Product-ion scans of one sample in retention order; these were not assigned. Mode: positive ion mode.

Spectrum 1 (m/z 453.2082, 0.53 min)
393.2068 = 5.9
451.2134 = 32.2
453.2093 = 100.0

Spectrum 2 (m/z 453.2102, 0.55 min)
147.1154 = 1.9
393.2070 = 7.1
451.2159 = 32.1
453.2101 = 100.0

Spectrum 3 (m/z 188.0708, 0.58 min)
114.9730 = 19.4
115.0563 = 18.8
118.0666 = 50.4
143.0758 = 25.0
144.0825 = 25.0
146.0581 = 53.8
159.9667 = 18.8
163.9363 = 23.4
181.9501 = 23.7
188.0691 = 100.0

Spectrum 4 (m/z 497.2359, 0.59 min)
437.2317 = 3.4
438.2342 = 1.2
494.2361 = 1.7
495.2416 = 30.0
497.2368 = 100.0

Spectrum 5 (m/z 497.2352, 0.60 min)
156.1016 = 1.3
301.0512 = 1.1
426.2359 = 1.2
437.2364 = 2.8
438.2462 = 1.1
450.4682 = 1.3
495.2403 = 25.4
497.2352 = 100.0

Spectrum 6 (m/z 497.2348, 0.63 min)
194.1172 = 1.2
437.2366 = 7.5
438.2344 = 1.5
494.2169 = 1.5
495.2385 = 27.8
497.2353 = 100.0

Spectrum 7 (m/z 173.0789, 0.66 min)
81.0679 = 9.0
84.9606 = 10.9
106.0480 = 8.2
131.9511 = 9.4
132.0047 = 15.5
140.0115 = 6.7
146.0600 = 10.3
150.0160 = 12.5
158.0595 = 6.9
173.0777 = 100.0

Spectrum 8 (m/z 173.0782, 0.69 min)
86.0955 = 11.8
98.0588 = 5.9
104.0106 = 6.9
110.9805 = 5.7
139.0168 = 7.9
141.0489 = 8.8
144.9751 = 7.7
155.9781 = 7.0
161.0659 = 7.7
173.0789 = 100.0

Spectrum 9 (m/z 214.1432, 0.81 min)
83.0868 = 45.0
84.9610 = 8.9
95.0877 = 9.6
126.0892 = 100.0
129.0508 = 5.5
150.9518 = 6.8
178.9186 = 6.2
196.1288 = 12.6
209.8564 = 5.5
214.1453 = 54.4

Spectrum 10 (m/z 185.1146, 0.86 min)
117.9797 = 19.0
142.9586 = 8.1
156.1010 = 9.8
160.9742 = 7.7
161.9748 = 7.1
163.9408 = 8.9
179.9777 = 10.6
181.9480 = 9.7
181.9803 = 8.1
185.1149 = 100.0

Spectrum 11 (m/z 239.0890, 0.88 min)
89.0565 = 5.1
90.9490 = 5.1
143.0023 = 13.5
147.0106 = 10.5
167.0315 = 5.1
168.0889 = 6.5
175.0743 = 5.6
189.9487 = 5.4
216.0282 = 8.9
239.0889 = 100.0

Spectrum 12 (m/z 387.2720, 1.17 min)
178.1193 = 10.7
205.1313 = 100.0
206.1351 = 18.4

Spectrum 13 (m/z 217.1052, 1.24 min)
87.0435 = 10.9
99.0333 = 14.7
133.9310 = 9.2
150.0248 = 12.2
187.9223 = 7.9
193.1293 = 10.6
194.9425 = 8.7
200.0690 = 7.6
212.9542 = 12.0
217.1045 = 100.0

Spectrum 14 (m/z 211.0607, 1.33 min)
84.9620 = 12.8
132.0883 = 13.2
142.9783 = 11.3
149.0220 = 100.0
156.1414 = 18.9
160.9097 = 8.7
169.0465 = 13.2
175.0978 = 10.6
186.9353 = 11.7
186.9544 = 9.4

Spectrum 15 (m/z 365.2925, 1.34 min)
101.0769 = 6.4
156.1388 = 79.1
180.0767 = 5.7
183.1486 = 100.0
184.1501 = 12.7
194.0718 = 6.7
274.8779 = 5.9
288.8308 = 6.0
304.1367 = 5.7
363.1491 = 10.0

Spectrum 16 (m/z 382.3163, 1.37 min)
138.0283 = 5.1
156.1393 = 40.3
183.1488 = 100.0
184.1596 = 10.3
195.0836 = 5.8
199.1307 = 7.1
248.1104 = 4.8
312.0597 = 4.3

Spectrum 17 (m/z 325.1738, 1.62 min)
136.0789 = 32.7
164.0717 = 100.0
166.0551 = 22.9
182.0833 = 76.7
219.0919 = 25.1
265.0563 = 15.7
285.2787 = 21.1
311.2881 = 17.0
323.1455 = 15.7
323.1975 = 22.9

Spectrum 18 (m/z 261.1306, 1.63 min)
84.9643 = 11.1
113.0615 = 18.9
152.0264 = 9.7
154.0858 = 14.7
174.9857 = 13.4
198.9274 = 12.9
199.0993 = 24.0
226.8961 = 9.2
237.9431 = 28.1
261.1274 = 100.0

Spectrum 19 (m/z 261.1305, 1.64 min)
135.0115 = 11.0
137.1367 = 4.1
154.9778 = 10.0
158.0784 = 9.0
172.9923 = 8.6
183.1159 = 19.3
196.1315 = 11.0
219.1015 = 8.3
237.1376 = 18.6
261.1274 = 100.0

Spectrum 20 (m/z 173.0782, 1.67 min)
84.9610 = 25.1
93.9775 = 23.2
102.9698 = 10.7
122.0207 = 12.9
131.9332 = 10.3
136.0717 = 16.2
148.9750 = 13.6
149.0030 = 14.4
149.9394 = 28.8
173.0759 = 100.0

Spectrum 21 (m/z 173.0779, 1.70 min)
89.9102 = 13.0
92.8974 = 13.4
95.0889 = 11.0
97.9958 = 14.4
115.9999 = 10.4
128.1438 = 9.7
143.9909 = 12.4
149.9413 = 9.0
167.9452 = 10.4
173.0759 = 100.0

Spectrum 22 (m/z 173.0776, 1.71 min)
84.9591 = 17.2
104.0081 = 21.4
112.0555 = 9.7
112.9603 = 12.1
130.9732 = 11.7
138.9891 = 17.2
150.0108 = 35.2
154.1309 = 9.3
155.9768 = 13.5
173.0801 = 100.0

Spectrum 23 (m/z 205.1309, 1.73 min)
105.0333 = 6.6
114.9693 = 6.9
116.9974 = 5.3
119.0715 = 6.2
120.9495 = 8.4
147.0605 = 9.1
169.1241 = 9.7
178.1185 = 10.8
181.9547 = 7.7
205.1292 = 100.0

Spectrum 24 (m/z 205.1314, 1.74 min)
115.0524 = 8.4
143.0699 = 8.6
144.1069 = 7.3
153.9633 = 10.5
173.8661 = 7.5
177.9821 = 10.1
178.1221 = 26.4
181.9507 = 30.2
196.1320 = 19.3
205.1294 = 100.0

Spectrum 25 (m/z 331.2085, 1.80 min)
133.0869 = 6.5
144.0784 = 17.5
150.0935 = 7.9
161.1294 = 6.1
169.9486 = 7.4
307.1330 = 5.6
319.0487 = 7.4
328.3931 = 8.4
329.2112 = 12.3
331.2090 = 100.0

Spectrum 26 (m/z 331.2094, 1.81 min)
89.0589 = 11.1
98.0668 = 11.1
141.0088 = 11.1
257.1070 = 13.0
263.9024 = 11.4
273.1301 = 12.7
289.9020 = 13.7
306.8239 = 11.4
317.0557 = 12.1
331.2119 = 100.0

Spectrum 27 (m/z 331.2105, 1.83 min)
89.0595 = 10.0
123.1162 = 8.9
144.0767 = 9.5
171.9828 = 10.0
174.9871 = 8.9
197.8925 = 10.3
230.8835 = 10.5
243.0397 = 10.5
269.0832 = 11.3
331.2114 = 100.0

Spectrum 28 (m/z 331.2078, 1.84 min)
89.0580 = 15.7
128.1561 = 10.4
130.0135 = 10.1
143.0236 = 10.7
149.1310 = 15.5
177.1141 = 10.4
225.0733 = 10.1
230.1047 = 11.5
252.9097 = 9.6
331.2101 = 100.0

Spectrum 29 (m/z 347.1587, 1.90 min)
133.0910 = 17.1
137.0774 = 11.4
160.0764 = 13.0
205.9369 = 13.9
214.0599 = 11.7
270.0938 = 13.9
277.0150 = 10.8
296.8757 = 14.6
345.1833 = 14.2
347.1585 = 100.0

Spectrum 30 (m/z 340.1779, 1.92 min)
126.0975 = 12.5
130.9967 = 10.7
183.0805 = 9.7
232.0837 = 11.2
272.0598 = 9.4
297.1952 = 8.9
315.0574 = 10.4
338.2126 = 9.4
338.3371 = 8.6
340.1790 = 100.0

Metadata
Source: Homo sapiens
MS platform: maXis
Extract: 90% ethanol
Material: feces (swab extract)
Study: AMG 500 09202016
MassIVE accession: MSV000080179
